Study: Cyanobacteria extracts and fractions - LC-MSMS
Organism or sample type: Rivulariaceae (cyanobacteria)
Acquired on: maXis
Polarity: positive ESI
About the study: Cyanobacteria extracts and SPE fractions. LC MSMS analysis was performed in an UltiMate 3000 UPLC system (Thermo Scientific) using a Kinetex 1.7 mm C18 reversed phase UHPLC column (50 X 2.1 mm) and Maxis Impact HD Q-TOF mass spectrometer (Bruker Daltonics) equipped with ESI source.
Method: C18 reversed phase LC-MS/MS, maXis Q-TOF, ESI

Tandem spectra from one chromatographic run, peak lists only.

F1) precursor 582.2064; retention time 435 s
149.020 -> I=241 | 167.033 -> I=208 | 223.045 -> I=466 | 224.046 -> I=112 | 225.025 -> I=310
281.038 -> I=403 | 284.997 -> I=261 | 299.049 -> I=999 | 300.050 -> I=359 | 301.046 -> I=120
344.965 -> I=170 | 355.061 -> I=571 | 356.060 -> I=278 | 359.020 -> I=161 | 415.025 -> I=129
548.241 -> I=211 | 549.245 -> I=524 | 550.251 -> I=263 | 551.261 -> I=231 | 552.270 -> I=112
579.260 -> I=892 | 580.265 -> I=473

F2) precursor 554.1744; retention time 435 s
73.011 -> I=93 | 207.013 -> I=119 | 223.046 -> I=872 | 224.046 -> I=180 | 225.026 -> I=507
226.026 -> I=94 | 227.022 -> I=59 | 266.985 -> I=185 | 281.037 -> I=236 | 282.038 -> I=52
284.996 -> I=495 | 285.997 -> I=123 | 286.993 -> I=74 | 297.070 -> I=59 | 299.049 -> I=642
300.050 -> I=161 | 301.048 -> I=112 | 355.060 -> I=999 | 356.061 -> I=355 | 357.059 -> I=209
359.019 -> I=60 | 371.093 -> I=146

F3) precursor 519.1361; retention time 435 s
73.010 -> I=54 | 147.040 -> I=145 | 149.019 -> I=357 | 150.018 -> I=41 | 167.032 -> I=311
168.033 -> I=51 | 221.066 -> I=47 | 223.044 -> I=42 | 225.026 -> I=133 | 239.078 -> I=112
281.037 -> I=410 | 282.038 -> I=111 | 283.026 -> I=83 | 299.049 -> I=999 | 300.049 -> I=246
301.047 -> I=139 | 326.955 -> I=96 | 341.007 -> I=44 | 344.967 -> I=219 | 345.966 -> I=91
359.020 -> I=90 | 415.029 -> I=75

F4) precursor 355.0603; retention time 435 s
73.011 -> I=266 | 91.025 -> I=96 | 241.105 -> I=63 | 250.952 -> I=69 | 266.984 -> I=524
267.986 -> I=129 | 268.966 -> I=304 | 269.966 -> I=87 | 270.955 -> I=49 | 284.996 -> I=999
285.996 -> I=218 | 286.996 -> I=77 | 297.173 -> I=158 | 298.173 -> I=48 | 303.006 -> I=112
355.061 -> I=71

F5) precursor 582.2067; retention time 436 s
73.012 -> I=151 | 149.020 -> I=168 | 167.032 -> I=254 | 223.045 -> I=684 | 225.024 -> I=358
266.985 -> I=158 | 281.038 -> I=294 | 284.996 -> I=416 | 299.050 -> I=931 | 300.049 -> I=198
301.045 -> I=171 | 355.059 -> I=999 | 356.061 -> I=447 | 357.056 -> I=218 | 359.018 -> I=155
541.123 -> I=148 | 548.248 -> I=158 | 549.247 -> I=422 | 550.252 -> I=331 | 551.257 -> I=246
579.262 -> I=416 | 580.255 -> I=281

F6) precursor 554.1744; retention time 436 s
73.011 -> I=100 | 207.013 -> I=108 | 223.046 -> I=924 | 224.046 -> I=186 | 225.025 -> I=523
226.026 -> I=87 | 227.022 -> I=65 | 266.984 -> I=175 | 281.038 -> I=227 | 282.038 -> I=62
284.996 -> I=484 | 285.997 -> I=136 | 286.994 -> I=63 | 297.068 -> I=65 | 299.049 -> I=633
300.049 -> I=183 | 301.047 -> I=109 | 355.060 -> I=999 | 356.061 -> I=348 | 357.058 -> I=218
359.019 -> I=64 | 371.092 -> I=149

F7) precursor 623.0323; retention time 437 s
287.932 -> I=41 | 289.930 -> I=57 | 331.943 -> I=102 | 351.952 -> I=68 | 393.962 -> I=193
413.969 -> I=116 | 415.966 -> I=104 | 455.983 -> I=151 | 457.979 -> I=56 | 475.991 -> I=174
477.986 -> I=349 | 540.003 -> I=919 | 541.008 -> I=104 | 558.015 -> I=281 | 559.129 -> I=69
564.160 -> I=83 | 623.032 -> I=999

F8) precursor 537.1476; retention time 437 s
73.010 -> I=115 | 207.014 -> I=80 | 223.046 -> I=511 | 224.046 -> I=101 | 225.025 -> I=405
226.026 -> I=84 | 266.984 -> I=224 | 267.985 -> I=74 | 281.037 -> I=167 | 284.996 -> I=637
285.997 -> I=165 | 286.993 -> I=81 | 299.049 -> I=485 | 300.049 -> I=118 | 301.048 -> I=76
303.009 -> I=61 | 355.060 -> I=999 | 356.061 -> I=329 | 357.059 -> I=180 | 371.092 -> I=149
372.093 -> I=53 | 535.268 -> I=194

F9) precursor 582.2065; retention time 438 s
147.040 -> I=190 | 149.018 -> I=574 | 167.031 -> I=208 | 223.045 -> I=485 | 224.050 -> I=137
225.024 -> I=425 | 266.983 -> I=236 | 281.036 -> I=245 | 284.996 -> I=561 | 286.003 -> I=149
299.049 -> I=999 | 300.051 -> I=281 | 355.060 -> I=881 | 356.061 -> I=149 | 359.021 -> I=185
360.019 -> I=167 | 371.093 -> I=250 | 418.989 -> I=137 | 549.254 -> I=293 | 550.248 -> I=165
579.256 -> I=236 | 580.267 -> I=220

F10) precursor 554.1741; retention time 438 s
73.011 -> I=104 | 207.013 -> I=118 | 223.045 -> I=912 | 224.047 -> I=207 | 225.026 -> I=491
226.026 -> I=120 | 227.024 -> I=68 | 266.985 -> I=203 | 281.037 -> I=209 | 282.038 -> I=63
284.996 -> I=492 | 285.998 -> I=136 | 286.993 -> I=70 | 297.069 -> I=64 | 299.050 -> I=706
300.050 -> I=221 | 301.047 -> I=102 | 355.060 -> I=999 | 356.061 -> I=396 | 357.059 -> I=252
359.021 -> I=70 | 371.091 -> I=114

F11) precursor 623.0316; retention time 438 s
289.929 -> I=54 | 331.943 -> I=82 | 351.951 -> I=49 | 353.947 -> I=44 | 393.963 -> I=169
413.969 -> I=119 | 415.966 -> I=116 | 455.983 -> I=140 | 457.980 -> I=37 | 475.989 -> I=180
477.985 -> I=314 | 478.988 -> I=40 | 540.004 -> I=819 | 541.008 -> I=86 | 558.014 -> I=281
564.158 -> I=45 | 623.032 -> I=999

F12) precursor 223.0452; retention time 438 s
132.988 -> I=40 | 151.000 -> I=44 | 169.010 -> I=67 | 190.980 -> I=638 | 191.982 -> I=44
196.954 -> I=70 | 207.014 -> I=913 | 208.011 -> I=103 | 208.993 -> I=999 | 209.990 -> I=92
210.987 -> I=86

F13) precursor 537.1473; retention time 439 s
73.010 -> I=122 | 207.012 -> I=76 | 223.045 -> I=537 | 224.047 -> I=110 | 225.025 -> I=421
226.027 -> I=92 | 266.983 -> I=236 | 267.984 -> I=62 | 281.036 -> I=167 | 284.996 -> I=639
285.996 -> I=148 | 286.994 -> I=91 | 299.049 -> I=502 | 300.049 -> I=135 | 301.048 -> I=71
303.009 -> I=66 | 355.060 -> I=999 | 356.061 -> I=360 | 357.058 -> I=210 | 359.018 -> I=76
371.092 -> I=165 | 535.268 -> I=201

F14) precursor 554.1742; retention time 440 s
73.010 -> I=79 | 207.013 -> I=120 | 223.045 -> I=867 | 224.046 -> I=179 | 225.026 -> I=484
226.025 -> I=72 | 266.984 -> I=176 | 281.037 -> I=202 | 284.996 -> I=530 | 285.996 -> I=122
286.993 -> I=62 | 297.071 -> I=67 | 299.049 -> I=667 | 300.050 -> I=170 | 301.047 -> I=107
355.061 -> I=999 | 356.061 -> I=381 | 357.058 -> I=213 | 359.019 -> I=75 | 371.092 -> I=181
372.093 -> I=50 | 373.084 -> I=52

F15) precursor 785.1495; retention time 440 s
181.141 -> I=7 | 226.932 -> I=17 | 351.203 -> I=7 | 357.048 -> I=7 | 359.242 -> I=9
381.293 -> I=12 | 417.027 -> I=15 | 423.208 -> I=19 | 425.224 -> I=9 | 472.302 -> I=7
559.130 -> I=17 | 560.134 -> I=7 | 594.927 -> I=10 | 608.990 -> I=10 | 609.998 -> I=7
781.521 -> I=7 | 782.182 -> I=23 | 783.132 -> I=19 | 783.189 -> I=26 | 783.484 -> I=7
783.587 -> I=9 | 785.150 -> I=999

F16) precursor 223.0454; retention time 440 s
83.015 -> I=45 | 91.024 -> I=55 | 164.962 -> I=43 | 169.013 -> I=91 | 178.942 -> I=57
190.980 -> I=803 | 191.978 -> I=73 | 192.983 -> I=65 | 196.955 -> I=76 | 207.012 -> I=873
208.011 -> I=161 | 208.993 -> I=999 | 209.996 -> I=82 | 210.994 -> I=50

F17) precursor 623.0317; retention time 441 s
269.922 -> I=35 | 289.932 -> I=48 | 331.943 -> I=91 | 351.951 -> I=77 | 353.945 -> I=41
393.963 -> I=182 | 413.969 -> I=102 | 415.965 -> I=116 | 455.983 -> I=142 | 457.978 -> I=61
475.990 -> I=183 | 477.986 -> I=284 | 478.984 -> I=40 | 540.004 -> I=852 | 541.007 -> I=80
558.015 -> I=242 | 623.032 -> I=999

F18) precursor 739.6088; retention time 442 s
73.010 -> I=83 | 117.062 -> I=78 | 149.021 -> I=100 | 164.902 -> I=75 | 167.033 -> I=294
225.024 -> I=83 | 239.077 -> I=88 | 287.997 -> I=102 | 299.051 -> I=362 | 300.047 -> I=98
341.010 -> I=80 | 344.970 -> I=84 | 359.014 -> I=147 | 381.290 -> I=999 | 382.294 -> I=271
487.112 -> I=76 | 597.935 -> I=238 | 598.936 -> I=123 | 736.495 -> I=113 | 737.160 -> I=96
737.486 -> I=159 | 737.652 -> I=107

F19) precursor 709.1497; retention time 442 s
223.047 -> I=7 | 224.045 -> I=6 | 299.046 -> I=14 | 300.051 -> I=9 | 301.043 -> I=6
355.059 -> I=7 | 356.062 -> I=14 | 357.059 -> I=16 | 705.500 -> I=8 | 706.522 -> I=17
707.140 -> I=18 | 707.170 -> I=17 | 707.462 -> I=7 | 709.150 -> I=999

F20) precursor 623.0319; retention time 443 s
269.923 -> I=37 | 289.930 -> I=48 | 331.943 -> I=74 | 351.951 -> I=60 | 353.946 -> I=36
393.963 -> I=145 | 413.970 -> I=108 | 415.966 -> I=102 | 455.981 -> I=130 | 457.978 -> I=46
475.989 -> I=155 | 477.985 -> I=294 | 478.983 -> I=39 | 540.004 -> I=796 | 541.007 -> I=83
558.015 -> I=237 | 623.032 -> I=999

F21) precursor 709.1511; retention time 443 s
223.044 -> I=11 | 225.026 -> I=10 | 299.054 -> I=14 | 300.052 -> I=10 | 355.057 -> I=11
356.058 -> I=13 | 357.063 -> I=10 | 560.119 -> I=5 | 705.513 -> I=40 | 706.439 -> I=7
706.520 -> I=50 | 706.946 -> I=7 | 707.168 -> I=40 | 707.525 -> I=13 | 709.150 -> I=999

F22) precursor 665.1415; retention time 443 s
123.091 -> I=17 | 147.039 -> I=19 | 207.015 -> I=16 | 223.043 -> I=26 | 225.025 -> I=35
266.988 -> I=31 | 281.039 -> I=67 | 284.997 -> I=64 | 299.050 -> I=85 | 341.009 -> I=18
355.060 -> I=240 | 356.062 -> I=29 | 359.018 -> I=53 | 373.051 -> I=19 | 622.029 -> I=38
632.150 -> I=23 | 633.112 -> I=18 | 634.154 -> I=20 | 661.482 -> I=32 | 662.493 -> I=33
663.425 -> I=31 | 665.141 -> I=999

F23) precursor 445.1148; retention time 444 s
73.010 -> I=245 | 91.023 -> I=88 | 147.040 -> I=298 | 149.020 -> I=660 | 150.022 -> I=71
167.032 -> I=498 | 207.013 -> I=152 | 223.045 -> I=139 | 225.024 -> I=620 | 226.026 -> I=170
239.079 -> I=62 | 299.047 -> I=90 | 324.976 -> I=257 | 325.974 -> I=75 | 341.007 -> I=559
342.008 -> I=150 | 342.993 -> I=218 | 343.987 -> I=73 | 355.216 -> I=182 | 359.018 -> I=999
360.019 -> I=302 | 361.019 -> I=199

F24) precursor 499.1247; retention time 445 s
149.020 -> I=13 | 223.047 -> I=12 | 224.047 -> I=16 | 225.026 -> I=24 | 237.064 -> I=36
238.064 -> I=26 | 239.061 -> I=52 | 301.048 -> I=16 | 343.002 -> I=16 | 360.018 -> I=15
361.017 -> I=47 | 362.016 -> I=13 | 379.144 -> I=56 | 380.148 -> I=16 | 407.215 -> I=15
408.214 -> I=45 | 409.218 -> I=13 | 411.170 -> I=42 | 440.244 -> I=34 | 496.308 -> I=218
497.309 -> I=62 | 499.123 -> I=999

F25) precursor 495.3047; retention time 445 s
149.019 -> I=122 | 167.032 -> I=101 | 207.012 -> I=69 | 223.046 -> I=262 | 225.025 -> I=330
226.026 -> I=60 | 237.062 -> I=773 | 238.063 -> I=154 | 239.061 -> I=85 | 281.038 -> I=76
284.997 -> I=61 | 299.049 -> I=228 | 341.008 -> I=191 | 342.008 -> I=62 | 355.059 -> I=83
359.019 -> I=486 | 360.020 -> I=140 | 361.018 -> I=104 | 407.213 -> I=274 | 408.215 -> I=84
439.241 -> I=149 | 495.304 -> I=999

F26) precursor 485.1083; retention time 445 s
135.052 -> I=31 | 151.019 -> I=30 | 223.045 -> I=52 | 224.049 -> I=28 | 225.026 -> I=56
226.030 -> I=45 | 227.022 -> I=29 | 239.058 -> I=38 | 259.171 -> I=33 | 287.149 -> I=42
291.146 -> I=38 | 299.048 -> I=53 | 300.053 -> I=45 | 301.050 -> I=48 | 378.271 -> I=42
379.180 -> I=29 | 427.170 -> I=29 | 429.222 -> I=28 | 447.283 -> I=37 | 483.270 -> I=259
483.357 -> I=35 | 485.109 -> I=999

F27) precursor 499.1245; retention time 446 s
167.033 -> I=10 | 223.045 -> I=19 | 224.048 -> I=10 | 225.027 -> I=33 | 226.025 -> I=14
227.022 -> I=17 | 237.063 -> I=52 | 238.064 -> I=34 | 239.061 -> I=66 | 240.058 -> I=19
301.051 -> I=18 | 343.007 -> I=23 | 344.005 -> I=10 | 357.058 -> I=12 | 360.018 -> I=11
361.017 -> I=45 | 362.019 -> I=18 | 408.215 -> I=12 | 431.079 -> I=10 | 496.309 -> I=44
497.312 -> I=22 | 499.124 -> I=999

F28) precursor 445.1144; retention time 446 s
73.010 -> I=223 | 91.024 -> I=76 | 147.040 -> I=246 | 149.020 -> I=552 | 150.021 -> I=79
167.032 -> I=485 | 168.033 -> I=82 | 207.013 -> I=150 | 223.046 -> I=70 | 225.025 -> I=554
226.026 -> I=111 | 284.995 -> I=79 | 299.050 -> I=104 | 324.975 -> I=189 | 325.976 -> I=75
341.007 -> I=424 | 342.007 -> I=148 | 342.991 -> I=203 | 343.988 -> I=81 | 359.020 -> I=999
360.019 -> I=292 | 361.016 -> I=172

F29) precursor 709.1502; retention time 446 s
223.047 -> I=16 | 224.043 -> I=6 | 225.042 -> I=10 | 284.994 -> I=8 | 299.050 -> I=7
301.045 -> I=8 | 355.062 -> I=14 | 356.062 -> I=9 | 357.058 -> I=16 | 358.060 -> I=8
431.085 -> I=6 | 705.521 -> I=9 | 707.171 -> I=31 | 707.457 -> I=5 | 707.508 -> I=6
709.150 -> I=999

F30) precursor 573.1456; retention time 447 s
223.042 -> I=19 | 224.047 -> I=19 | 225.035 -> I=25 | 237.062 -> I=14 | 239.060 -> I=13
268.981 -> I=13 | 282.995 -> I=13 | 285.997 -> I=15 | 286.996 -> I=14 | 299.053 -> I=16
300.049 -> I=17 | 301.048 -> I=24 | 313.075 -> I=11 | 314.066 -> I=16 | 315.061 -> I=17
357.058 -> I=35 | 371.075 -> I=34 | 372.071 -> I=15 | 570.407 -> I=12 | 571.322 -> I=20
571.417 -> I=33 | 573.145 -> I=999
